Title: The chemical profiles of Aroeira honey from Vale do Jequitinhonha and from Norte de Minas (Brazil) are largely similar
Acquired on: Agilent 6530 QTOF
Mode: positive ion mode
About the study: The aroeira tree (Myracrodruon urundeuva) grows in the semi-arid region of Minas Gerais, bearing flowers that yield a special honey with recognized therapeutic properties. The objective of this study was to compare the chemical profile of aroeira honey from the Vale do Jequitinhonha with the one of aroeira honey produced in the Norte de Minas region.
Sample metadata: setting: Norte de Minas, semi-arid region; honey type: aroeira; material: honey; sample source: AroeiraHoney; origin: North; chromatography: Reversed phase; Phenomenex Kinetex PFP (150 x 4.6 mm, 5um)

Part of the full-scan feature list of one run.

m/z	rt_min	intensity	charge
132.042	10.11	1.6e3	-
123.113	10.11	1.6e3	-
361.157	10.11	1.5e3	-
136.074	10.11	1.4e3	-
293.124	10.12	5.1e3	1
175.084	10.12	4.2e3	-
431.179	10.12	3.9e3	1
194.079	10.12	3.0e3	-
109.026	10.12	2.4e3	-
206.080	10.12	2.1e3	-
333.184	10.12	2.1e3	-
315.152	10.12	1.8e3	-
254.117	10.12	1.8e3	-
150.089	10.12	1.2e3	-
365.154	10.12	3.0e3	-
271.112	10.12	2.7e3	-
324.082	10.12	2.6e3	1
360.162	10.12	2.0e3	-
146.058	10.12	1.8e3	-
148.073	10.12	1.7e3	-
127.036	10.13	4.5e3	-
300.120	10.13	2.7e3	-
158.056	10.13	2.0e3	-
423.083	10.13	1.4e3	-
107.046	10.13	1.2e3	-
476.304	10.14	2.5e3	-
333.181	10.14	2.4e3	-
427.193	10.14	2.0e3	-
459.278	10.14	1.8e3	-
350.172	10.14	1.5e3	-
277.035	10.14	1.2e3	-
266.079	10.14	1.2e3	-
201.119	10.14	1.2e3	-
343.131	10.16	2.7e3	-
287.138	10.17	3.0e3	-
227.108	10.17	2.9e3	-
152.103	10.17	1.8e3	-
134.094	10.17	1.6e3	-
393.141	10.17	1.2e3	-
257.126	10.18	2.7e3	-
124.074	10.18	2.2e3	-
441.291	10.18	1.5e3	-
110.058	10.18	2.8e3	-
159.009	10.18	1.7e3	-
112.952	10.18	1.6e3	-
205.015	10.18	1.6e3	-
103.051	10.18	1.4e3	-
211.027	10.19	3.1e3	-
109.063	10.19	2.3e3	-
455.180	10.19	2.1e3	-
201.122	10.19	1.3e3	-
193.013	10.19	1.2e3	-
381.142	10.20	2.6e3	-
137.057	10.20	2.2e3	-
213.071	10.20	1.7e3	-
388.128	10.21	1.3e3	-
495.239	10.22	1.9e3	-
353.150	10.22	1.4e3	-
234.073	10.23	2.5e3	-
274.105	10.23	1.7e3	-
441.800	10.23	1.4e3	-
125.093	10.23	1.4e3	-
387.156	10.23	1.3e3	-
372.165	10.23	1.2e3	-
286.106	10.23	2.1e3	-
335.097	10.23	1.8e3	-
261.122	10.23	1.3e3	-
549.214	10.24	2.1e3	1
241.095	10.24	1.8e3	-
217.103	10.24	1.4e3	-
169.072	10.24	1.2e3	-
197.069	10.25	3.8e3	-
317.114	10.25	1.7e3	-
393.144	10.25	1.6e3	-
373.141	10.25	1.4e3	-
457.230	10.25	1.2e3	-
198.076	10.26	5.0e3	1
391.281	10.26	2.4e3	-
179.063	10.26	2.3e3	-
128.947	10.26	1.7e3	-
303.145	10.26	1.4e3	-
123.006	10.27	1.8e3	-
149.057	10.27	1.5e3	-
365.105	10.27	1.3e3	-
377.144	10.27	1.2e3	-
111.042	10.28	2.3e3	-
172.037	10.28	5.3e3	-
297.095	10.28	3.6e3	-
149.093	10.29	4.2e3	-
147.114	10.29	1.7e3	-
179.066	10.29	1.6e3	-
109.067	10.29	1.4e3	-
158.057	10.30	4.1e3	-
189.125	10.30	2.9e3	-
134.058	10.30	2.1e3	-
159.066	10.30	2.1e3	-
165.125	10.30	2.0e3	-
375.131	10.30	1.6e3	-
136.110	10.30	1.6e3	-
369.145	10.30	1.5e3	-
130.062	10.30	1.4e3	-
161.130	10.30	1.4e3	-
475.205	10.30	1.4e3	-
439.180	10.30	1.2e3	-
441.165	10.31	2.0e3	-
412.140	10.31	1.5e3	-
445.162	10.31	1.4e3	-
153.052	10.32	1.7e3	-
308.133	10.32	1.6e3	-
416.246	10.32	1.4e3	-
268.115	10.32	1.2e3	-
311.110	10.32	1.2e3	-
349.098	10.33	2.7e3	-
152.068	10.33	2.1e3	-
323.098	10.33	1.2e3	-
226.096	10.34	2.4e3	-
279.160	10.34	1.2e3	-
110.070	10.34	1.2e3	-
131.926	10.34	3.3e3	-
304.187	10.34	2.1e3	-
367.126	10.35	3.0e3	-
413.168	10.35	2.9e3	1
181.053	10.35	1.2e3	-
335.101	10.36	2.9e3	-
361.136	10.36	1.3e3	-
116.928	10.37	1.5e3	-
499.142	10.37	1.3e3	-
283.104	10.38	3.4e3	-
145.098	10.38	1.2e3	-
137.093	10.39	5.2e3	-
251.115	10.39	2.9e3	-
241.101	10.39	2.6e3	-
225.145	10.39	4.0e3	1
163.109	10.39	3.0e3	-
347.117	10.39	2.0e3	-
167.031	10.39	1.4e3	-
189.124	10.40	4.0e3	-
107.083	10.40	3.1e3	-
151.109	10.40	2.1e3	-
426.144	10.40	1.5e3	-
120.078	10.41	4.4e3	-
123.078	10.41	4.4e3	-
482.141	10.41	3.4e3	1
119.083	10.41	2.9e3	-
121.098	10.41	2.8e3	-
309.096	10.41	2.7e3	-
135.114	10.41	1.7e3	-
122.021	10.41	1.6e3	-
411.153	10.42	4.5e3	1
149.093	10.42	4.4e3	-
297.237	10.42	1.9e3	-
309.123	10.42	1.3e3	-
284.218	10.43	4.4e3	1
305.098	10.43	2.5e3	-
207.095	10.43	2.2e3	-
402.161	10.43	1.5e3	-
161.130	10.43	1.3e3	-
349.103	10.44	2.7e3	-
549.213	10.44	1.4e3	-
179.062	10.44	1.4e3	-
249.108	10.44	1.3e3	-
503.302	10.45	2.0e3	-
393.140	10.45	2.0e3	-
337.085	10.45	1.8e3	-
322.067	10.45	1.5e3	-
313.168	10.45	1.5e3	-
321.095	10.45	1.4e3	-
363.109	10.45	1.2e3	-
387.137	10.45	1.8e3	-
520.332	10.45	1.8e3	-
123.114	10.46	2.8e3	-
312.161	10.46	2.0e3	-
219.056	10.46	2.0e3	-
211.004	10.46	1.9e3	-
111.078	10.46	1.8e3	-
328.140	10.46	1.7e3	-
458.142	10.46	1.7e3	-
124.988	10.46	1.5e3	-
533.218	10.46	1.5e3	-
343.170	10.46	1.5e3	-
353.299	10.46	1.3e3	-
195.030	10.47	3.7e3	-
197.066	10.47	2.9e3	-
371.157	10.47	2.0e3	-
287.108	10.47	1.6e3	-
387.160	10.47	1.4e3	-
373.144	10.47	1.4e3	-
388.133	10.47	1.3e3	-
490.166	10.47	1.2e3	-
315.081	10.48	3.7e3	-
263.124	10.48	2.0e3	-
371.153	10.48	1.7e3	-
301.183	10.48	1.4e3	-
282.075	10.48	1.2e3	-
189.052	10.49	5.4e3	1
161.057	10.49	4.2e3	-
229.013	10.49	2.0e3	-
147.040	10.49	1.9e3	-
178.083	10.49	1.4e3	-
235.023	10.49	1.4e3	-
